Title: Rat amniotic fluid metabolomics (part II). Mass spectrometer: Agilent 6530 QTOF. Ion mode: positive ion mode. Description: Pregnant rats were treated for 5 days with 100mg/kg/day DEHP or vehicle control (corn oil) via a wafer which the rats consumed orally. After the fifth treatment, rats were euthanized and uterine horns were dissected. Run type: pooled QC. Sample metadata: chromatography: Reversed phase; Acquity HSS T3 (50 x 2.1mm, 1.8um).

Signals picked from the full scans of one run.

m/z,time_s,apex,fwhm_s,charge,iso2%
818.538,1390,6.7e4,3,1,-
597.450,1390,6.1e4,4,1,-
607.496,1390,4.2e4,3,1,12
812.540,1391,6.1e4,3,1,15
817.556,1391,3.7e4,3,-,-
427.280,1391,5.0e4,3,1,-
774.565,1393,3.2e5,4,1,12
796.547,1393,3.2e5,4,1,-
583.255,1393,1.8e5,4,1,16
406.758,1393,1.3e5,3,2,-
756.553,1393,5.8e4,3,1,14
645.293,1393,1.5e5,4,1,10
613.266,1393,9.1e4,4,1,14
581.240,1393,3.6e4,4,1,-
667.274,1393,3.1e4,4,1,-
338.343,1394,2.9e5,3,1,3
360.325,1394,2.1e5,3,1,3
844.548,1396,1.1e5,4,1,-
430.758,1396,4.5e4,5,2,-
820.547,1397,2.0e5,4,1,-
822.563,1397,1.8e5,11,1,-
418.759,1397,7.7e4,12,2,-
800.579,1399,1.1e5,8,1,11
419.764,1399,6.2e4,9,2,-
175.622,1399,4.9e4,3,2,-
798.565,1400,1.4e5,12,1,-
431.766,1400,3.6e4,10,2,-
673.528,1400,6.4e4,3,1,9
356.241,1400,3.1e4,3,2,-
846.562,1403,6.4e4,12,1,-
84.960,1407,9.6e4,40,-,-
143.959,1408,7.3e4,39,-,-
125.987,1409,2.7e5,49,-,-
184.986,1410,6.9e4,22,-,-
824.578,1412,3.2e5,4,1,17
802.595,1412,1.5e5,4,1,-
420.773,1412,1.2e5,4,2,-
784.584,1412,3.5e4,4,1,20
655.491,1413,7.8e4,4,1,11
872.578,1414,4.7e4,7,1,-
675.546,1416,3.5e5,4,1,10
694.515,1416,5.6e4,3,2,-
697.527,1416,2.3e5,4,1,9
357.250,1416,2.2e5,4,2,-
432.774,1418,3.3e4,9,-,-
413.267,1419,4.8e4,4,1,-
848.579,1419,1.1e5,8,1,-
874.596,1419,3.1e4,3,1,18
850.591,1420,7.6e4,5,1,-
701.562,1422,6.2e5,4,1,10
370.258,1422,2.4e5,5,2,-
720.532,1422,8.7e4,4,2,-
723.544,1422,2.5e5,6,1,11
379.245,1422,3.9e4,5,2,-
848.578,1426,1.2e5,4,1,-
711.543,1428,1.6e5,3,1,11
364.257,1428,1.1e5,4,2,-
689.561,1428,1.8e5,4,1,10
469.368,1429,2.6e5,3,1,6
429.374,1429,4.4e4,3,1,6
727.573,1429,3.5e4,4,1,13
657.508,1430,5.6e4,4,1,12
413.268,1430,4.5e4,5,1,-
754.537,1431,6.7e4,4,1,13
776.522,1431,6.4e4,4,1,-
722.554,1432,4.8e4,4,1,16
752.521,1433,1.6e5,4,1,-
730.539,1433,1.3e5,4,1,11
384.747,1433,8.1e4,4,2,-
802.538,1437,1.1e5,3,1,-
409.754,1437,4.4e4,4,2,-
778.537,1438,9.8e4,3,1,-
397.755,1438,5.4e4,3,2,-
371.265,1439,1.8e5,3,2,-
757.557,1439,5.6e4,3,-,-
725.558,1439,1.8e5,7,1,11
722.546,1439,8.1e4,6,2,-
703.575,1440,1.1e6,5,1,11
780.555,1443,1.9e5,4,1,-
802.537,1443,6.2e4,4,1,-
409.755,1444,3.6e4,4,2,-
756.555,1444,1.4e5,6,1,15
778.537,1445,6.6e4,5,1,-
397.755,1445,4.3e4,5,2,-
828.553,1445,9.5e4,4,1,18
422.762,1445,6.3e4,4,2,-
806.570,1446,1.8e5,5,1,15
706.542,1446,5.8e4,3,1,12
744.554,1447,5.1e4,4,1,12
782.570,1448,4.9e5,4,1,13
804.552,1448,1.8e5,5,1,-
410.762,1448,1.1e5,6,2,-
801.540,1448,3.5e4,4,2,-
729.591,1449,2.5e5,4,1,11
775.049,1449,3.4e4,4,2,-
751.571,1450,8.9e4,4,1,12
384.273,1450,8.8e4,4,2,-
84.960,1451,6.5e4,12,-,-
125.987,1451,1.8e5,12,1,-
143.959,1451,3.8e4,11,-,-
184.986,1451,3.7e4,11,1,40
754.538,1452,1.7e5,3,1,-
385.755,1452,1.2e5,3,2,-
732.557,1453,3.2e5,4,1,11
705.592,1454,7.7e4,4,1,10
806.571,1455,8.3e5,4,1,15
825.541,1455,5.1e4,4,2,-
828.553,1456,2.0e5,5,1,15
422.762,1456,1.0e5,5,2,-
813.541,1457,3.2e4,2,2,-
804.552,1457,1.3e5,3,1,-
410.762,1457,6.4e4,2,2,-
782.570,1458,9.2e5,3,1,14
801.540,1458,3.2e4,3,2,-
758.570,1465,9.8e5,5,1,12
777.540,1465,4.0e4,4,2,-
780.552,1465,1.5e5,5,1,-
782.567,1465,8.3e4,5,1,-
398.762,1466,6.8e4,5,2,-
808.586,1467,4.9e5,4,1,13
802.548,1467,3.3e4,4,2,-
830.568,1468,1.1e5,4,1,20
423.770,1468,5.8e4,4,2,-
125.986,1468,6.4e4,7,1,-
411.771,1471,8.1e4,5,2,-
803.558,1471,4.4e4,5,2,-
796.586,1472,3.1e4,3,-,-
784.587,1473,1.1e6,9,1,14
806.570,1473,2.0e5,6,1,-
369.353,1473,8.1e4,7,1,5
731.608,1474,1.1e5,6,1,11
766.577,1477,2.1e5,4,1,13
724.530,1477,4.5e4,4,1,12
788.560,1477,3.1e4,4,1,-
796.586,1478,5.4e4,4,1,18
792.593,1479,3.5e4,4,-,-
734.571,1480,1.7e5,5,1,12
742.576,1480,1.8e5,4,1,12
756.553,1480,5.4e4,5,1,-
764.556,1481,5.6e4,4,1,-
772.583,1482,1.1e5,4,1,-
794.571,1482,5.0e4,5,1,-
125.986,1483,1.6e5,7,1,-
84.960,1483,5.8e4,7,1,-
832.581,1483,5.0e4,4,1,-
424.776,1483,3.2e4,4,2,-
810.599,1483,1.2e5,5,1,16
790.572,1484,8.8e4,4,1,-
403.772,1484,4.7e4,3,2,-
768.591,1484,2.9e5,4,1,14
792.586,1484,6.8e4,4,1,-
750.543,1484,3.9e4,4,1,15
757.622,1485,7.1e4,4,1,16
760.587,1490,9.5e5,8,1,12
782.568,1490,1.9e5,5,1,-
779.560,1490,4.9e4,7,2,-
399.770,1491,9.2e4,5,2,-
794.605,1493,2.0e5,5,1,18
816.582,1493,7.3e4,5,1,-
834.600,1494,2.9e5,5,1,17
856.581,1494,9.3e4,4,1,18
436.776,1494,5.2e4,4,2,-
416.779,1494,3.3e4,5,2,-
125.986,1495,1.4e5,6,1,-
84.960,1495,4.9e4,6,1,-
770.603,1496,4.2e4,4,1,-
412.777,1496,3.7e4,3,2,-
424.777,1497,5.9e4,4,2,-
832.583,1497,1.3e5,5,1,-
810.602,1498,7.9e5,5,1,15
786.602,1504,9.9e5,7,1,13
808.584,1506,2.1e5,8,1,-
805.572,1506,6.1e4,5,2,-
412.778,1507,1.1e5,7,2,-
836.616,1508,1.1e5,5,1,17
858.597,1508,5.2e4,6,1,18
437.785,1508,3.2e4,5,2,-
744.589,1510,3.9e4,6,1,-
774.599,1511,3.5e4,6,1,-
796.599,1512,4.2e4,6,1,-
768.588,1516,4.0e4,5,1,-
746.606,1518,6.2e4,6,1,12
834.599,1518,2.0e5,10,1,-
425.785,1518,1.1e5,8,2,-
831.586,1518,4.3e4,5,2,-
812.617,1519,5.6e5,6,1,14
836.612,1520,7.1e4,7,1,-
752.559,1521,6.8e4,5,1,14
794.604,1521,4.2e4,6,1,-
759.638,1523,8.5e4,8,1,14
781.617,1524,4.4e4,6,1,17
399.296,1524,3.2e4,6,2,-
762.600,1526,3.3e4,6,1,17
784.582,1526,4.0e4,6,-,-
792.586,1527,3.5e4,5,1,-
589.480,1528,5.5e4,5,1,8
808.629,1529,5.1e4,10,1,-
818.602,1532,1.2e5,4,1,19
796.620,1533,1.1e5,5,1,16
417.787,1533,4.3e4,5,2,-
